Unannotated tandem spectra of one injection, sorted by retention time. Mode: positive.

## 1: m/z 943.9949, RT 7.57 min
(356.0587 : 11)
(575.3773 : 8)
(578.7120 : 10)
(580.3211 : 6)
(588.6296 : 8)
(769.5057 : 4)
(813.9987 : 10)
(859.8774 : 10)
(862.0462 : 8)
(886.9236 : 21)
(899.3475 : 9)
(923.4846 : 8)
(941.0544 : 9)
(941.1400 : 8)
(943.9925 : 100)

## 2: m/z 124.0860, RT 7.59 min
(123.0875 : 8)
(124.0639 : 10)
(124.0878 : 100)

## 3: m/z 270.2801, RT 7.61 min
(230.1482 : 10)
(270.2799 : 100)

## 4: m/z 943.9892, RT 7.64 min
(87.0419 : 51)
(164.9339 : 100)
(180.9074 : 88)
(246.8738 : 30)
(457.0420 : 32)
(639.2451 : 65)
(877.0154 : 32)
(941.3094 : 23)

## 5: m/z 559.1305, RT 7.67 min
(127.0206 : 13)
(208.0317 : 9)
(280.8390 : 8)
(292.2602 : 23)
(301.2115 : 13)
(373.1098 : 8)
(374.0721 : 6)
(376.0778 : 8)
(447.2826 : 8)
(470.3468 : 11)
(481.0352 : 5)
(490.0750 : 10)
(512.8679 : 5)
(547.7966 : 6)
(550.7345 : 3)
(559.1298 : 100)

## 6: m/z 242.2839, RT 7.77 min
(107.9665 : 23)
(242.2842 : 100)

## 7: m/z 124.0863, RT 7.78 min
(124.0629 : 10)
(124.0869 : 100)

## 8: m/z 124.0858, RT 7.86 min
(123.0928 : 4)
(124.0869 : 100)

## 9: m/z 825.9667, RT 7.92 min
(228.9028 : 14)
(245.8825 : 13)
(261.9062 : 10)
(266.8734 : 6)
(339.9139 : 6)
(357.8957 : 7)
(375.2981 : 9)
(447.9169 : 8)
(452.9141 : 8)
(503.9559 : 9)
(581.9431 : 12)
(599.4454 : 9)
(693.9514 : 18)
(695.9393 : 6)
(801.5205 : 6)
(806.3650 : 10)
(823.0032 : 11)
(825.9636 : 100)

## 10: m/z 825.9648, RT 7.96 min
(198.9820 : 10)
(236.9600 : 12)
(245.8940 : 7)
(252.9262 : 7)
(262.8910 : 9)
(266.8836 : 8)
(314.8779 : 9)
(374.9155 : 14)
(376.7570 : 6)
(557.1634 : 6)
(581.9341 : 18)
(584.9349 : 8)
(655.8608 : 9)
(693.9446 : 13)
(711.9650 : 8)
(721.5204 : 10)
(767.3190 : 7)
(825.9661 : 100)

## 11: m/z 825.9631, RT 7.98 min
(213.0838 : 15)
(230.9225 : 9)
(232.9400 : 9)
(246.9131 : 7)
(247.9022 : 7)
(249.9146 : 7)
(470.8853 : 7)
(495.0004 : 9)
(513.1360 : 10)
(565.6183 : 7)
(658.0070 : 8)
(690.0070 : 9)
(713.9200 : 8)
(781.4096 : 8)
(783.5386 : 9)
(791.5223 : 8)
(822.5472 : 8)
(825.9633 : 100)

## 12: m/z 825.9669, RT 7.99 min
(87.0424 : 58)
(224.8669 : 89)
(245.8894 : 62)
(266.8786 : 75)
(299.9201 : 78)
(315.9418 : 78)
(320.9220 : 78)
(381.2030 : 55)
(381.9522 : 67)
(449.9110 : 98)
(464.6981 : 59)
(523.8381 : 97)
(579.9812 : 100)
(581.9257 : 72)
(693.9292 : 80)
(711.9625 : 69)
(783.0117 : 66)
(823.5451 : 78)

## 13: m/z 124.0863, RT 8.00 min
(116.9697 : 3)
(124.0856 : 100)

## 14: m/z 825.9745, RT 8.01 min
(245.8827 : 56)
(247.0614 : 84)
(248.9152 : 56)
(267.1180 : 43)
(319.1886 : 70)
(367.1303 : 64)
(451.9658 : 49)
(495.2260 : 64)
(531.9329 : 57)
(579.9409 : 63)
(581.9297 : 47)
(673.9523 : 93)
(685.4134 : 84)
(693.9736 : 49)
(749.4078 : 53)
(768.4467 : 100)
(788.1556 : 69)
(805.0106 : 47)

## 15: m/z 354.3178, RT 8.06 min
(101.0387 : 23)
(131.0801 : 18)
(135.0855 : 20)
(147.0326 : 25)
(182.9192 : 14)
(216.9166 : 26)
(229.1995 : 23)
(230.1393 : 33)
(281.1788 : 13)
(313.3018 : 14)
(313.3448 : 9)
(316.8178 : 16)
(329.2888 : 14)
(331.3033 : 100)
(332.3070 : 16)
(334.3218 : 5)
(349.3178 : 43)

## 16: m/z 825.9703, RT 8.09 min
(87.0429 : 25)
(243.8956 : 21)
(263.8988 : 14)
(291.2133 : 18)
(319.9298 : 14)
(321.9373 : 18)
(431.9736 : 12)
(469.9344 : 25)
(481.0496 : 13)
(578.0037 : 17)
(582.9438 : 19)
(584.9028 : 13)
(694.9352 : 16)
(768.4988 : 12)
(769.4895 : 12)
(823.5365 : 20)
(824.0370 : 13)
(825.9699 : 100)

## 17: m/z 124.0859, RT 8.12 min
(123.0863 : 8)
(123.4265 : 2)
(123.7360 : 2)
(124.0408 : 2)
(124.0860 : 100)
(124.3486 : 2)

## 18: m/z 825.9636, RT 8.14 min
(215.9674 : 10)
(263.9163 : 13)
(353.2783 : 15)
(355.9100 : 8)
(357.8957 : 8)
(379.9133 : 8)
(479.1919 : 15)
(579.9360 : 11)
(581.9359 : 12)
(592.6395 : 9)
(685.4301 : 9)
(694.0233 : 7)
(767.3835 : 13)
(767.4707 : 9)
(790.9114 : 13)
(823.0250 : 9)
(823.5732 : 8)
(825.9696 : 100)

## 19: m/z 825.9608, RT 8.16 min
(210.9159 : 43)
(215.1581 : 48)
(225.8793 : 51)
(245.8895 : 41)
(248.9297 : 39)
(263.8935 : 41)
(301.1281 : 44)
(355.9190 : 42)
(410.2178 : 45)
(414.9343 : 40)
(443.2210 : 40)
(469.9031 : 41)
(470.8990 : 39)
(582.9102 : 43)
(583.9357 : 39)
(693.9530 : 100)
(764.8858 : 42)
(822.0655 : 40)

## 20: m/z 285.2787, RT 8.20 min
(85.1013 : 31)
(102.0563 : 22)
(104.0803 : 28)
(115.1118 : 21)
(117.0890 : 30)
(171.1396 : 19)
(177.1656 : 16)
(285.2820 : 100)

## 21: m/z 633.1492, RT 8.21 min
(130.0972 : 14)
(350.0898 : 14)
(353.2674 : 10)
(356.0597 : 5)
(373.0941 : 14)
(416.1696 : 8)
(516.7450 : 9)
(588.4097 : 6)
(633.1581 : 100)

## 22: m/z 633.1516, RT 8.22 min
(184.8886 : 5)
(203.1268 : 17)
(204.1273 : 7)
(256.9046 : 8)
(260.9456 : 9)
(299.1377 : 11)
(312.1190 : 11)
(323.0034 : 12)
(340.8883 : 8)
(355.0843 : 6)
(357.0577 : 12)
(363.8885 : 10)
(373.1133 : 14)
(614.6000 : 6)
(631.4130 : 7)
(633.1509 : 100)

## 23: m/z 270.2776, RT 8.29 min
(230.1326 : 21)
(270.2786 : 100)

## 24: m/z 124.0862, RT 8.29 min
(123.0991 : 5)
(124.0858 : 100)
(124.2453 : 2)

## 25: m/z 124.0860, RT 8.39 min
(123.0865 : 13)
(124.0619 : 19)
(124.0867 : 100)

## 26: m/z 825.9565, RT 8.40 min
(243.8993 : 15)
(245.8889 : 22)
(264.8948 : 15)
(299.9304 : 29)
(308.8938 : 22)
(321.9326 : 15)
(337.8940 : 40)
(367.9130 : 17)
(382.9785 : 17)
(419.9351 : 17)
(449.9183 : 33)
(469.9189 : 17)
(495.1202 : 20)
(546.5573 : 15)
(659.6053 : 16)
(694.9496 : 17)
(823.5505 : 15)
(825.9548 : 100)

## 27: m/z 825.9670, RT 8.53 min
(223.9049 : 18)
(247.8853 : 22)
(263.9003 : 29)
(265.8994 : 20)
(266.8778 : 21)
(279.8946 : 21)
(293.8829 : 17)
(315.8930 : 17)
(355.9134 : 18)
(357.9042 : 21)
(359.9000 : 20)
(389.2012 : 18)
(465.3917 : 17)
(469.9066 : 17)
(543.9752 : 23)
(637.6857 : 17)
(693.9426 : 24)
(825.9676 : 100)

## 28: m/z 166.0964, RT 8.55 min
(124.0845 : 13)
(166.0981 : 100)

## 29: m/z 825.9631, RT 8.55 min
(194.1226 : 12)
(217.9632 : 12)
(225.2146 : 13)
(319.9308 : 15)
(320.0747 : 14)
(355.8954 : 11)
(377.9072 : 12)
(421.2354 : 21)
(527.9259 : 13)
(528.1445 : 15)
(561.4461 : 12)
(581.9139 : 12)
(583.9360 : 12)
(693.9675 : 25)
(788.9453 : 12)
(821.9928 : 15)
(823.5436 : 12)
(825.9647 : 100)

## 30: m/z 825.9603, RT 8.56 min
(88.0454 : 14)
(135.1166 : 18)
(163.1157 : 16)
(203.1262 : 18)
(226.1071 : 18)
(234.9258 : 22)
(236.9640 : 26)
(262.8975 : 19)
(360.8761 : 15)
(371.2470 : 22)
(419.9226 : 22)
(436.9768 : 22)
(533.3402 : 16)
(647.4193 : 21)
(753.3824 : 16)
(787.7399 : 15)
(815.5151 : 17)
(825.9570 : 100)

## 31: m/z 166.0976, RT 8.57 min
(124.0828 : 16)
(166.0979 : 100)

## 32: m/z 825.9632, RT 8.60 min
(158.0305 : 12)
(227.8888 : 12)
(247.9362 : 17)
(263.9096 : 14)
(335.9040 : 9)
(339.8813 : 10)
(377.9152 : 9)
(431.9719 : 13)
(469.9301 : 17)
(559.4619 : 16)
(561.9390 : 10)
(582.9403 : 8)
(594.4055 : 12)
(693.9432 : 13)
(703.1880 : 12)
(714.9789 : 12)
(782.8762 : 16)
(825.9702 : 100)

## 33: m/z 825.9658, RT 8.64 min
(184.8916 : 12)
(228.9005 : 10)
(229.0015 : 10)
(247.8879 : 9)
(263.9046 : 18)
(266.8874 : 23)
(275.9026 : 11)
(414.9327 : 9)
(447.9085 : 10)
(469.9309 : 10)
(523.9323 : 15)
(579.0229 : 9)
(581.9310 : 8)
(603.0347 : 10)
(693.9989 : 8)
(742.5170 : 15)
(822.0038 : 9)
(825.9604 : 100)

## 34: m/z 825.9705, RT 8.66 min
(203.1300 : 14)
(246.9823 : 12)
(275.8870 : 21)
(337.9142 : 14)
(339.9053 : 31)
(404.7462 : 16)
(453.7119 : 19)
(480.4275 : 13)
(489.7191 : 10)
(505.3736 : 15)
(552.4972 : 14)
(572.0036 : 10)
(736.5697 : 13)
(759.9910 : 14)
(823.0184 : 10)
(824.1732 : 15)
(824.3426 : 8)
(825.9584 : 100)

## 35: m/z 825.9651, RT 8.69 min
(191.9047 : 8)
(200.1234 : 12)
(358.9084 : 16)
(469.9315 : 9)
(541.9201 : 9)
(554.2569 : 10)
(573.9703 : 9)
(581.1097 : 7)
(581.8809 : 10)
(657.6358 : 7)
(675.4713 : 10)
(693.8697 : 12)
(694.9689 : 11)
(695.9514 : 10)
(754.3735 : 7)
(802.0013 : 7)
(822.0074 : 7)
(825.9681 : 100)

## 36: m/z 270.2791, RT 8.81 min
(269.0962 : 4)
(269.1309 : 3)
(269.1829 : 4)
(270.0557 : 4)
(270.2369 : 12)
(270.2804 : 100)

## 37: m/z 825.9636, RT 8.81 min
(118.0967 : 21)
(164.9301 : 16)
(204.1288 : 19)
(233.1669 : 25)
(243.8996 : 17)
(261.8773 : 20)
(274.9546 : 17)
(301.9360 : 19)
(335.9089 : 17)
(336.1228 : 29)
(371.2275 : 28)
(458.0955 : 24)
(559.5127 : 15)
(581.9191 : 16)
(641.0734 : 17)
(693.9434 : 15)
(822.0656 : 19)
(825.9655 : 100)

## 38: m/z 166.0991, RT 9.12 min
(124.0921 : 100)

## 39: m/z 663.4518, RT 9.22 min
(253.1095 : 20)
(307.1072 : 9)
(327.0779 : 33)
(328.0695 : 12)
(339.9858 : 11)
(341.2329 : 20)
(383.1382 : 19)
(439.2019 : 43)
(440.1924 : 28)
(450.7700 : 15)
(495.2534 : 43)
(496.2678 : 58)
(551.3197 : 19)
(552.3208 : 32)
(607.3920 : 25)
(649.6677 : 15)
(661.5240 : 9)
(663.4597 : 100)

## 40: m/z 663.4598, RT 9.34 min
(254.1430 : 14)
(327.0452 : 33)
(327.0847 : 25)
(356.7950 : 13)
(383.1488 : 24)
(384.1366 : 17)
(439.1467 : 15)
(439.2130 : 43)
(439.2488 : 12)
(489.4286 : 12)
(495.2674 : 78)
(496.2586 : 31)
(496.3040 : 44)
(551.3232 : 41)
(608.3416 : 23)
(608.4017 : 22)
(661.3696 : 17)
(663.4598 : 100)

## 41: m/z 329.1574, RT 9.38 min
(163.0755 : 10)
(283.1488 : 12)
(327.1403 : 10)
(329.1554 : 100)

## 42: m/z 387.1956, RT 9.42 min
(299.0701 : 12)
(329.1783 : 8)
(342.1939 : 26)
(351.0339 : 12)
(379.8194 : 4)
(385.1971 : 35)
(385.2429 : 14)
(387.2004 : 100)

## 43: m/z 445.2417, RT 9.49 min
(161.1064 : 10)
(193.1243 : 19)
(211.0890 : 4)
(277.1404 : 13)
(295.0733 : 19)
(443.2303 : 17)
(443.2931 : 26)
(443.3619 : 11)
(445.2377 : 100)

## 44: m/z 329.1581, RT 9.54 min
(125.0199 : 29)
(156.1072 : 18)
(181.9880 : 16)
(197.0723 : 6)
(232.1214 : 9)
(255.1364 : 14)
(263.8887 : 28)
(270.2732 : 43)
(326.9968 : 13)
(327.0529 : 16)
(329.1572 : 100)

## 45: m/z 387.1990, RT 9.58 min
(171.0992 : 9)
(210.1070 : 14)
(285.1715 : 18)
(339.3486 : 9)
(341.1973 : 11)
(385.1473 : 13)
(385.2567 : 29)
(387.2031 : 100)

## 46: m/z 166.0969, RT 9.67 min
(124.0866 : 43)
(125.0806 : 100)

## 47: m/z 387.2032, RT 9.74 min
(80.9405 : 15)
(102.0625 : 26)
(183.1678 : 29)
(197.1139 : 21)
(214.0197 : 4)
(260.1721 : 15)
(293.1407 : 18)
(311.1106 : 19)
(341.1964 : 24)
(385.2646 : 34)
(387.2004 : 100)

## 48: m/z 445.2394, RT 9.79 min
(107.9666 : 27)
(186.0491 : 14)
(205.0861 : 25)
(252.0939 : 8)
(266.9856 : 13)
(279.1885 : 11)
(280.0866 : 16)
(397.0995 : 20)
(397.8297 : 8)
(399.2302 : 32)
(441.9849 : 7)
(443.0410 : 13)
(443.3320 : 13)
(445.2402 : 100)

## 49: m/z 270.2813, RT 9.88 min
(162.0625 : 24)
(212.9300 : 5)
(230.1362 : 19)
(270.2790 : 100)

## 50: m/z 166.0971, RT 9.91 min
(107.0609 : 14)
(108.0565 : 6)
(124.0848 : 15)
(125.0778 : 6)
(148.0850 : 8)
(149.0800 : 7)
(166.0998 : 100)

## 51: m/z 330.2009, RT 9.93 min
(124.0871 : 23)
(148.0805 : 18)
(165.0902 : 13)
(165.1145 : 51)
(174.0705 : 22)
(207.1236 : 100)
(208.0675 : 5)
(208.1246 : 17)
(245.0858 : 15)
(286.8564 : 18)
(330.2007 : 25)

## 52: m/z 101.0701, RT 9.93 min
(100.5119 : 12)
(101.0706 : 100)
(101.2189 : 2)

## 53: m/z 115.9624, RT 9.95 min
(115.9632 : 100)
(116.1549 : 3)

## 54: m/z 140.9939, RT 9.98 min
(82.0331 : 39)
(88.9357 : 26)
(90.9530 : 30)
(93.9587 : 55)
(96.9376 : 55)
(97.9678 : 100)
(111.9644 : 27)
(114.9316 : 32)
(118.9370 : 12)
(125.9646 : 66)
(131.9777 : 18)
(133.9738 : 43)
(135.9586 : 11)
(136.9517 : 28)

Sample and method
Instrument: maXis
This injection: run type: pooled QC
Dataset: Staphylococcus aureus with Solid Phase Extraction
